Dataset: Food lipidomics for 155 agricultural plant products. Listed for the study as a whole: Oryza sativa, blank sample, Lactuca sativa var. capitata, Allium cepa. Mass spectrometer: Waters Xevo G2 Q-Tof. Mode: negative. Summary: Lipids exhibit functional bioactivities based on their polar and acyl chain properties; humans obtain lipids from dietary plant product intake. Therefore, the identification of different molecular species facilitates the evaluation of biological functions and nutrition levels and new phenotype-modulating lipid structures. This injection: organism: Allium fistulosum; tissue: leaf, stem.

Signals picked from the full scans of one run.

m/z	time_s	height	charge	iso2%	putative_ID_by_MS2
802.5612	250	5.1e4	1	14
397.3722	250	1.6e3	-	-
1468.0675	250	9.1e2	-	-
714.5087	251	7.4e4	1	11	PE 34:2, C39H74NO8P [M-H]-
823.5598	251	2.8e4	1	18
1430.0278	251	2.6e3	1	-
805.5632	251	1.2e3	-	-
987.6235	253	7.9e3	-	-
1493.0715	253	4.5e3	1	44
840.5531	253	2.2e3	-	-
813.5306	253	2.2e3	-	-
1472.0667	253	2.1e3	1	72
989.6374	253	1.6e3	-	-
612.5372	256	1.3e4	1	12
828.5775	256	1.1e4	1	11
740.5261	256	6.4e3	1	-	PE 36:3, C41H76NO8P [M-H]-
658.5434	256	3.9e3	1	-
687.4991	256	2.8e3	1	-
1498.0881	256	9.6e2	1	-
964.6292	258	1.8e3	-	-
967.4995	258	1.3e3	-	-
792.5390	258	1.2e3	-	-
746.5708	259	2.1e4	-	-
178.8417	259	3.6e3	-	-
748.5834	259	2.6e3	-	-
176.8431	259	2.0e3	-	-
648.5171	259	1.7e3	1	-
180.8394	259	1.6e3	-	-
728.5257	259	1.0e3	-	-
100.9331	259	1.0e3	-	-
866.5651	259	9.2e2	1	-
766.5407	261	1.1e4	1	-
158.9753	261	1.2e3	1	-
854.5850	262	1.6e3	-	-
817.5470	262	1.3e3	1	-
799.5594	263	1.3e4	1	-
411.3843	263	5.5e3	1	-
816.5619	263	3.2e3	-	-
790.5292	263	2.3e3	-	-
854.5924	263	2.3e3	-	-
713.5136	263	1.4e3	-	-
486.3966	264	2.5e4	1	-
512.4113	264	1.9e4	1	-
1393.9167	266	5.6e3	1	-
989.6471	266	3.9e3	1	27
1418.9236	266	3.4e3	1	-
969.5090	267	2.6e3	-	-
178.8392	267	2.0e3	-	-
1003.4806	267	1.2e3	-	-
951.5152	268	1.9e5	1	44
1065.4936	268	5.5e3	1	-
965.5305	268	4.8e3	1	50
716.5253	268	3.0e3	1	9
990.5395	268	2.5e3	1	46
748.5826	268	2.2e3	1	-
989.5476	268	2.0e3	-	-
941.4840	268	1.5e3	1	107
1068.5005	268	1.5e3	-	-
1425.9004	268	1.5e3	-	-
1423.9148	268	1.1e3	-	-
1001.5409	268	9.2e2	1	-
517.3889	269	3.3e3	1	-
804.5756	271	4.7e3	1	-
514.4647	271	4.0e3	1	10
560.4673	271	8.2e2	-	-
760.5881	273	3.0e3	1	18
815.5455	273	1.7e3	-	-
825.5744	273	5.0e3	1	-
817.5519	273	1.1e3	-	-
109.0405	273	1.1e3	-	-
842.5645	274	1.3e3	1	-
952.5113	274	3.8e3	-	-
851.5898	274	8.3e2	1	-
827.5757	274	1.3e3	-	-
816.5655	274	1.1e3	-	-
585.4915	275	2.0e3	1	-
742.5397	276	5.1e3	1	-
965.6429	276	1.1e3	-	-
1015.6492	276	1.0e3	-	-
732.5923	277	7.3e3	1	11
158.9750	277	1.3e3	-	-
566.5008	277	2.0e3	1	-
501.4197	278	1.7e3	1	-
500.4121	278	3.0e3	-	-
768.5559	279	2.3e3	1	12
830.5923	279	5.4e3	1	-
601.4834	279	2.5e3	1	-
367.3591	279	6.3e3	1	-
601.4889	280	2.8e3	-	-
695.4952	280	9.8e2	1	43
197.8097	280	8.3e2	-	-
581.5274	280	5.0e3	1	9
856.6073	280	1.2e3	1	-
762.6032	281	3.1e3	1	17
990.5342	282	1.1e3	-	-
951.5140	283	3.5e4	1	45
1065.4900	283	1.4e3	1	48
969.5112	283	1.2e3	-	-
990.5439	283	1.2e3	-	-
765.6124	283	8.4e2	-	-
774.6033	284	3.2e4	1	15
1550.2134	284	2.8e3	1	57
875.5278	284	1.1e3	1	-
872.5729	286	2.3e3	1	-
493.4616	286	1.6e3	1	-
885.5476	286	9.6e2	-	-
100.9329	286	1.7e3	-	-
860.6470	288	4.2e3	1	-
814.6452	288	2.5e3	-	-
850.6180	288	3.6e3	1	47
180.8404	288	1.4e3	-	-
817.5661	288	8.5e2	-	-
827.5908	289	1.9e3	-	-
877.6350	289	1.8e3	1	-
974.6203	289	8.7e2	-	-
746.6063	290	2.6e3	1	-
661.5121	290	8.5e2	-	-
540.4427	292	1.8e4	1	6	C35H58NO3-
546.4532	292	1.0e3	1	-
514.4277	293	6.4e4	1	-	C33H56NO3-
776.6185	293	2.3e4	1	14
758.6083	293	8.0e3	1	15
1554.2444	293	2.8e3	1	50
874.5882	293	2.0e3	-	-
614.3542	293	1.5e3	-	-
876.5484	293	1.4e3	1	48
875.5788	293	8.9e2	-	-
1213.7778	295	1.1e3	-	-
856.5983	296	1.1e3	-	-
802.5639	296	8.4e2	-	-
788.6185	297	5.6e3	1	-
545.4230	297	1.3e3	-	-
158.9761	298	1.5e3	-	-
100.9329	298	1.4e3	-	-
613.5208	299	7.8e3	1	-	C40H69O4-
542.4944	299	6.0e3	1	6
588.5027	299	1.8e3	1	-
659.5267	299	4.4e3	1	-
568.5101	299	1.4e3	1	-
176.8425	302	1.1e3	-	-
858.5929	302	2.5e3	-	-
864.6284	302	1.0e3	1	59
770.5707	303	1.2e3	1	-
874.6706	303	1.1e3	-	-
760.6227	303	2.1e4	1	16
953.5253	303	1.7e3	1	-
860.5499	303	1.5e3	-	-
1523.2510	303	1.1e3	1	38
627.4741	303	1.1e3	-	-
637.5052	304	1.0e3	1	-
503.4126	304	9.2e2	-	-
969.5308	304	1.7e3	-	-
971.5198	305	8.9e2	-	-
594.5253	305	2.3e3	-	-
640.5338	305	9.5e2	-	-
772.6253	307	1.6e3	1	-
528.4414	307	3.4e3	-	-
790.6335	307	3.2e3	1	17
610.5611	307	2.8e3	-	-
791.6330	307	1.8e3	1	7
609.5580	308	4.3e3	-	-
969.5207	308	2.0e3	1	-
900.5964	308	8.3e2	-	-
802.6323	309	8.4e3	1	18
1287.9221	312	1.9e3	1	71
937.5324	313	2.7e5	1	44
951.5484	313	6.6e3	1	53
197.8077	313	1.3e3	-	-
955.5269	313	2.8e3	1	-
989.5170	313	2.7e3	1	-
927.5004	313	2.0e3	1	98
1081.4026	313	1.4e3	1	57
195.8118	313	8.2e2	-	-
975.5558	315	2.4e3	-	-
987.5582	315	1.6e3	-	-
1051.5099	316	5.5e3	1	56
219.8454	316	9.7e2	-	-
954.5254	317	3.9e3	-	-
976.5540	317	2.9e3	1	41
888.6793	317	2.8e3	1	24
878.6410	317	1.3e3	1	-
774.6397	317	1.1e3	-	-
786.6310	320	1.6e3	1	18
990.4946	320	8.7e2	-	-
902.6127	320	8.4e2	-	-
804.6448	321	6.4e3	1	-
568.4729	321	1.7e3	1	-
542.4558	322	3.0e4	1	7
581.4542	322	1.1e3	-	-
690.5837	323	9.4e2	1	-
642.3763	323	9.1e2	-	-
574.4802	324	1.6e3	-	-
796.5855	324	8.9e2	-	-
682.5971	325	3.5e3	1	-
672.5674	325	1.4e3	1	-
699.5886	325	1.2e3	-	-
796.5741	325	9.6e2	-	-
870.6654	325	1.5e3	-	-
597.5509	325	8.5e2	-	-
765.6157	326	3.5e3	1	30
